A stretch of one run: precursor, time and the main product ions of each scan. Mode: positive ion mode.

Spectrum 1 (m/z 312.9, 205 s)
m/z: 75.8,118.0,170.0,218.9,229.4,230.9,240.0,240.9,242.9,246.4,250.9,255.1,255.9,258.9,272.9,275.9,276.8,276.9,284.9,286.9,294.9,308.4
relative abundance: 44,46,41,90,50,40,42,41,44,48,44,60,41,98,42,55,42,82,41,43,100,40

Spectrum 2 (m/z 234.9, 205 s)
m/z: 55.1,55.7,113.1,123.0,128.9,134.0,139.4,150.9,163.0,166.4,169.9,180.9,193.9,198.9,198.9,201.9,206.6,208.9,213.9,216.9,234.9,235.0
relative abundance: 41,42,42,50,43,54,53,41,40,43,41,49,42,44,47,56,42,48,43,87,47,100

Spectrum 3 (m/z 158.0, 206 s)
m/z: 58.6,74.0,88.0,95.1,98.0,98.0,98.4,107.0,107.0,112.0,116.0,116.9,125.0,125.0,130.0,134.0,134.5,134.6,134.9,135.1,139.0,143.0
relative abundance: 30,10,42,34,29,18,13,36,39,36,20,34,36,51,40,100,34,14,31,20,36,40

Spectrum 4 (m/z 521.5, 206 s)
m/z: 111.8,125.6,169.0,199.4,264.5,291.5,312.5,320.8,330.5,337.1,339.5,341.9,358.6,374.9,395.5,395.9,403.4,427.3,431.9,442.8,454.0,454.9
relative abundance: 38,47,39,39,39,46,51,40,58,51,87,41,42,52,100,39,43,40,40,41,53,55

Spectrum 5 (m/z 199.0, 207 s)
m/z: 54.7,79.4,108.9,110.9,119.5,121.0,123.0,134.9,135.4,137.3,139.0,141.0,147.9,155.0,156.0,157.0,159.0,162.0,167.0,175.0,175.0,177.0
relative abundance: 26,26,26,29,25,49,29,44,27,28,50,30,26,29,30,46,37,32,27,100,47,52

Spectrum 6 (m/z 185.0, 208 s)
m/z: 45.0,67.7,94.0,98.0,105.0,107.0,108.0,116.0,117.0,121.0,122.0,125.0,126.0,134.0,134.5,138.9,143.0,153.0,155.0,155.5,164.0,165.0
relative abundance: 25,20,19,24,20,22,23,45,25,19,18,100,23,77,19,19,37,19,19,21,24,19

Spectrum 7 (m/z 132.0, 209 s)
m/z: 116.9
relative abundance: 100

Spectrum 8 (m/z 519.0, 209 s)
m/z: 83.1,109.6,151.0,183.1,202.3,243.5,251.9,263.5,270.2,320.9,329.5,332.8,337.8,355.2,365.8,378.8,386.5,404.5,405.8,415.8,433.9,454.9
relative abundance: 58,62,59,81,54,66,56,63,67,81,68,63,62,55,60,61,65,59,55,59,100,58

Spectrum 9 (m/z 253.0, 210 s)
m/z: 111.6,139.0,139.1,146.0,167.9,174.9,175.0,181.9,182.9,185.9,193.9,198.9,208.9,215.9,216.9,217.9,218.9,233.0,234.8,235.0,236.9,253.0
relative abundance: 20,24,19,23,20,23,23,23,21,21,24,66,27,20,100,29,32,26,22,94,21,21

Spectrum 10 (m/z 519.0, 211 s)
m/z: 136.0,176.0,227.9,257.0,262.9,275.7,290.9,292.5,296.9,304.9,312.5,321.4,326.2,330.5,344.2,364.4,368.5,377.5,452.0,454.9,456.8,460.7
relative abundance: 49,77,54,50,58,49,52,46,49,48,48,48,64,100,54,63,52,54,47,64,47,51

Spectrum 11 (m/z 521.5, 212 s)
m/z: 95.0,100.3,116.2,169.0,214.9,231.9,247.9,284.0,292.5,312.5,313.3,320.4,329.5,348.5,380.3,396.5,397.9,426.4,427.3,431.8,475.5,487.9
relative abundance: 70,70,98,83,94,71,75,98,70,90,84,100,78,81,98,78,75,73,73,86,89,81

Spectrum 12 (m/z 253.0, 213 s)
m/z: 78.3,82.3,93.1,120.2,129.5,133.7,149.9,158.9,165.0,167.9,175.0,181.9,194.9,198.9,213.9,216.9,218.9,231.4,235.0,236.0,253.0,253.0
relative abundance: 29,29,29,35,34,26,30,42,26,28,29,32,27,88,35,71,49,37,100,44,74,30

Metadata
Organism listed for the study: Actinomyces
Instrument: maXis
Title: ICBG Stuffs Upload
Tags: proteomics
